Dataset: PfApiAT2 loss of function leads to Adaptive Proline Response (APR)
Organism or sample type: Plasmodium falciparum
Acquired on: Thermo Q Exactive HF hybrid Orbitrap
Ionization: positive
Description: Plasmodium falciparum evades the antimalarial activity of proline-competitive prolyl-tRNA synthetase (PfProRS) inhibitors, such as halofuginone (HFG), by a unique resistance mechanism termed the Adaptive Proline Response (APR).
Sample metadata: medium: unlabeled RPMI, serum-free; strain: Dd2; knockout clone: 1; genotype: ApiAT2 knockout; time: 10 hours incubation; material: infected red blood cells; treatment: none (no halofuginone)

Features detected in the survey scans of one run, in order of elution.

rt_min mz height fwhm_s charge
11.05 146.159 9.3e5 13 -
11.07 215.088 2.9e5 3 -
11.08 72.081 2.7e6 2 -
11.08 300.197 6.8e5 5 -
11.08 214.081 3.6e5 3 -
11.09 74.098 2.8e5 2 -
11.09 75.100 8.0e5 18 -
11.10 118.086 1.4e6 3 -
11.10 186.230 4.8e5 10 -
11.10 300.699 3.1e5 3 -
11.11 72.081 2.4e6 1 -
11.11 205.155 2.8e5 6 -
11.13 72.081 2.5e6 3 -
11.13 112.112 1.9e6 18 -
11.13 214.100 3.7e5 1 -
11.14 214.079 4.1e5 10 -
11.14 104.107 1.1e6 2 -
11.15 186.213 6.0e5 24 -
11.15 140.961 2.7e5 3 -
11.16 186.214 5.5e5 13 -
11.16 184.060 4.2e5 7 -
11.17 86.096 3.0e5 6 -
11.18 405.094 2.7e5 9 -
11.18 245.233 5.4e5 5 -
11.19 305.570 2.8e5 9 -
11.20 389.121 3.3e6 8 1
11.20 329.231 1.3e6 9 -
11.20 484.276 1.2e6 6 1
11.20 185.070 1.2e6 14 -
11.20 294.579 3.4e5 6 -
11.20 183.791 3.1e5 14 -
11.20 187.218 3.1e5 24 -
11.20 184.359 2.9e5 14 -
11.20 146.982 6.4e5 9 -
11.21 550.205 8.1e5 7 -
11.21 212.052 3.3e5 6 -
11.22 214.079 4.0e5 5 -
11.22 207.058 7.5e5 15 -
11.23 572.187 6.7e5 7 1
11.23 228.037 4.9e5 19 -
